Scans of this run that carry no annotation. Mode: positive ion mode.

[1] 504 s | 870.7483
- > 50 %: 870.7443
- 20–50 %: 794.6846
- 5–20 %: 632.6320; 812.6962
- ≤ 5 %: 59.0635; 184.0730; 185.0761; 264.2681; 614.6216; 650.6411; 867.9607

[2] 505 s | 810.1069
- > 50 %: 392.2875; 421.3800; 792.6687
- 20–50 %: 264.2693; 390.2755; 419.3532; 630.6142; 648.6212; 669.6019; 669.6260; 791.6797; 792.6391
- 5–20 %: 184.0702; 262.2586; 339.2926; 390.3050; 417.3292; 418.3404; 419.3716; 423.3776; 542.3486; 630.6445; 632.6564; 648.6486; 750.5878; 791.6249; 792.6002; 794.7015

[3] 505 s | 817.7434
- > 50 %: 184.0734
- 20–50 %: 185.0766
- 5–20 %: 186.0782; 799.6929; 815.0964
- ≤ 5 %: 125.0004

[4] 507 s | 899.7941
- > 50 %: 841.7123; 899.7869
- 20–50 %: 794.6865
- 5–20 %: 184.0736; 632.6313; 714.6473; 812.6921; 839.6852
- ≤ 5 %: 88.1137; 264.2668; 601.5118; 602.5096; 614.6224; 650.6351; 714.6235; 714.6852; 780.6307; 816.6216; 816.7170; 823.6962

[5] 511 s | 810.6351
- > 50 %: 810.6387
- 20–50 %: 792.6685
- 5–20 %: 419.3516; 630.6174; 669.6165
- ≤ 5 %: 184.0742; 264.2681; 390.2752; 391.3189; 392.2931; 421.3705; 423.3763; 542.3580; 605.5541; 612.6061; 627.5295; 632.6301; 648.6331; 751.5303

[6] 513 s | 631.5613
- > 50 %: 631.5650
- 5–20 %: 287.2376; 361.2753; 613.5591
- ≤ 5 %: 105.0711; 131.0811; 133.1010; 135.1152; 161.1319; 171.1212; 175.1478; 187.1491; 189.1594; 191.1817; 203.1797; 245.2303; 259.2410; 262.2539; 264.2674; 265.2719; 269.2298; 283.2757; 305.2515; 361.2472; 363.2871; 613.5978

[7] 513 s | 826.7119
- > 50 %: 808.6985; 826.7068
- 20–50 %: 646.6467
- 5–20 %: 264.2672; 278.2840; 628.6351; 664.6597
- ≤ 5 %: 616.6359; 630.6552; 685.6050

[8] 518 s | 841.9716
- > 50 %: 184.0735; 679.6780
- 20–50 %: 661.6667
- 5–20 %: 660.6699; 678.6802; 782.6185; 815.7005; 823.6997
- ≤ 5 %: 782.5837; 816.7001; 837.6969; 838.6910; 839.7057

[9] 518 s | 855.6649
- > 50 %: 714.6451; 844.6793; 855.6719
- 5–20 %: 184.0738; 807.5907
- ≤ 5 %: 146.9805; 562.4260; 657.6400; 661.6056; 683.5900; 712.6331; 713.6340; 796.5898; 818.6788; 837.7050; 838.6992; 840.6485; 843.6797; 845.6907

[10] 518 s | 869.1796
- > 50 %: 184.0729; 844.6868; 845.6833; 866.6603; 867.6644; 869.1736
- 20–50 %: 683.5973; 685.5952; 809.5927
- 5–20 %: 146.9824; 662.6046; 663.6446; 684.6048; 688.6552; 709.6092; 807.5695; 807.6024; 808.5946; 810.5972; 833.5921; 845.7582; 866.9587
- ≤ 5 %: 504.3412; 684.5724; 686.6093; 809.6450; 834.6123; 850.7106

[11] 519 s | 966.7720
- > 50 %: 966.7817
- 20–50 %: 282.2807; 308.2951; 561.5236
- 5–20 %: 280.2665; 587.5396; 589.5601; 698.5218; 700.5159
- ≤ 5 %: 305.2911; 307.2981; 310.3289; 504.3366; 571.5423; 587.5057; 688.6301; 700.5469; 726.5157; 726.5536; 844.6710; 845.7018; 846.6740; 848.6937; 866.6582; 868.6708; 884.6433; 906.5499; 908.6755

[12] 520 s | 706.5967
- > 50 %: 706.5897
- 5–20 %: 184.0740; 407.3135; 409.3316; 601.5165
- ≤ 5 %: 263.2412; 383.3159; 411.3438; 433.3309; 435.3448; 573.4858; 629.5303; 671.5577; 671.5983; 688.6341; 689.5723; 704.3118; 704.3600

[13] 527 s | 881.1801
- > 50 %: 844.6771; 845.6758; 866.6573; 867.6567; 881.1735
- 20–50 %: 184.0731; 868.6688
- 5–20 %: 684.6050; 697.6069; 739.6473; 739.6865; 740.6714; 807.5770; 821.5895; 857.6024; 865.7125; 870.6815
- ≤ 5 %: 685.5957; 689.6451; 711.6304; 733.6168; 734.6055; 740.6467; 808.6041; 821.6508; 834.6004; 869.6579; 869.6876

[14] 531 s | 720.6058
- > 50 %: 720.6064
- 20–50 %: 605.5461
- 5–20 %: 421.3321; 423.3492; 601.5186
- ≤ 5 %: 184.0730; 282.2797; 283.2834; 284.2881; 310.3091; 313.2702; 339.2890; 340.2967; 341.2978; 407.3014; 407.3231; 547.4731; 579.5328; 615.5327; 685.6072; 702.5122; 702.5583; 702.6457; 703.4995; 703.5739; 703.6055; 703.6450; 718.3409

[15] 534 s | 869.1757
- > 50 %: 184.0737; 844.6778; 845.6863; 866.6556; 867.6612; 869.1653
- 20–50 %: 685.6018; 809.5948
- 5–20 %: 146.9810; 207.9987; 502.3196; 661.6294; 662.6025; 683.5818; 683.6033; 684.5840; 684.6163; 686.6069; 688.6949; 710.6218; 807.6245; 808.5709; 810.5711; 810.6595; 825.5666; 859.6964; 865.8287; 866.7143

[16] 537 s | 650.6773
- > 50 %: 632.6330
- 20–50 %: 264.2688
- 5–20 %: 282.2780; 614.6219
- ≤ 5 %: 252.2664; 368.3865; 602.6205

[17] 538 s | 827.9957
- > 50 %: 184.0728; 809.6703
- 20–50 %: 629.6076
- 5–20 %: 264.2695; 265.2706; 549.4865; 629.6365; 647.6382; 647.6670; 648.6253; 666.6238; 686.6169; 687.6135; 792.6949; 809.6306; 809.7114; 809.7389; 810.6812; 810.7079; 825.0593
- ≤ 5 %: 554.4172; 630.6142; 647.5991; 665.6749; 686.5859; 769.6113; 788.6144; 788.6501

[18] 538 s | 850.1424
- > 50 %: 850.1382
- 20–50 %: 689.6389
- 5–20 %: 690.6399
- ≤ 5 %: 184.0736; 185.0755; 186.0753; 247.2330; 265.2482; 543.3190; 549.4732; 550.4973; 576.4884; 576.5250; 577.5269; 598.2148; 661.6026; 684.3164; 684.3359; 685.3398; 690.6074; 690.6794; 697.3229; 841.6760; 847.6649

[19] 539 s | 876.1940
- > 50 %: 690.6451
- 20–50 %: 184.0734; 691.6587; 858.6878; 859.6977
- 5–20 %: 689.6454; 821.6107; 859.7242; 870.6801; 870.7199; 871.7057; 876.1946
- ≤ 5 %: 185.0726; 186.0727; 575.5009; 577.5023; 577.5285; 578.5148; 604.5436; 817.6458; 817.6785; 817.7208; 818.6550; 822.6026; 853.6441; 868.6331; 870.7640; 871.6476

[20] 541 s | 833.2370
- > 50 %: 691.6488
- 5–20 %: 184.0731; 689.6429; 690.6396; 692.6486; 833.2357
- ≤ 5 %: 281.0513; 355.0695; 356.0658; 416.0420

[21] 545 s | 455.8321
- > 50 %: 321.2106
- 20–50 %: 455.8325
- 5–20 %: 407.3198
- ≤ 5 %: 86.0971; 125.0019; 162.9521; 166.0703; 339.2083; 339.2290

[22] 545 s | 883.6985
- > 50 %: 872.7073
- 20–50 %: 883.6943
- 5–20 %: 184.0732; 711.6235; 835.6103; 873.7078
- ≤ 5 %: 689.6388

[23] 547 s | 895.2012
- > 50 %: 711.6254; 835.6162
- 20–50 %: 689.6369; 712.6271; 836.6140
- 5–20 %: 146.9818; 690.6456
- ≤ 5 %: 467.2526; 891.8294

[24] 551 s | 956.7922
- > 50 %: 898.7223
- 20–50 %: 873.7125; 956.7792
- 5–20 %: 184.0732
- ≤ 5 %: 872.7072; 896.6843

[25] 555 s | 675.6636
- > 50 %: 640.6272
- 20–50 %: 360.3522
- 5–20 %: 675.6647
- ≤ 5 %: 638.5844; 658.6392

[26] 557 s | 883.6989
- > 50 %: 872.7078; 883.7051
- 5–20 %: 184.0724; 835.6142
- ≤ 5 %: 504.3348; 689.6407; 711.6271; 824.5794; 824.6249; 873.7097; 873.7522

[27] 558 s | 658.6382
- > 50 %: 640.6282
- 5–20 %: 360.3526; 658.6442

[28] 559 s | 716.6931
- > 50 %: 716.6895
- 5–20 %: 59.0635; 601.5168
- ≤ 5 %: 325.2633; 339.2980; 378.2739; 378.2858; 575.4890; 575.5283; 575.5663; 601.5417; 609.2828; 698.5714; 699.4812; 699.5070

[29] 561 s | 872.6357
- > 50 %: 184.0732
- 20–50 %: 869.9239
- 5–20 %: 124.9999; 608.4644; 687.6223

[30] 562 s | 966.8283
- > 50 %: 948.8132; 966.8306
- 20–50 %: 548.5413
- 5–20 %: 264.2665
- ≤ 5 %: 401.2870; 520.5081; 530.5344; 532.5432; 566.5539; 576.5648; 603.5321; 894.6547; 896.7033; 908.7274; 931.7793; 949.7905

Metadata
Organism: Mus musculus
Time: 24 weeks of age
Strain: C57BL/6
Treatment: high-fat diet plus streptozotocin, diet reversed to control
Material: sciatic nerve
Study: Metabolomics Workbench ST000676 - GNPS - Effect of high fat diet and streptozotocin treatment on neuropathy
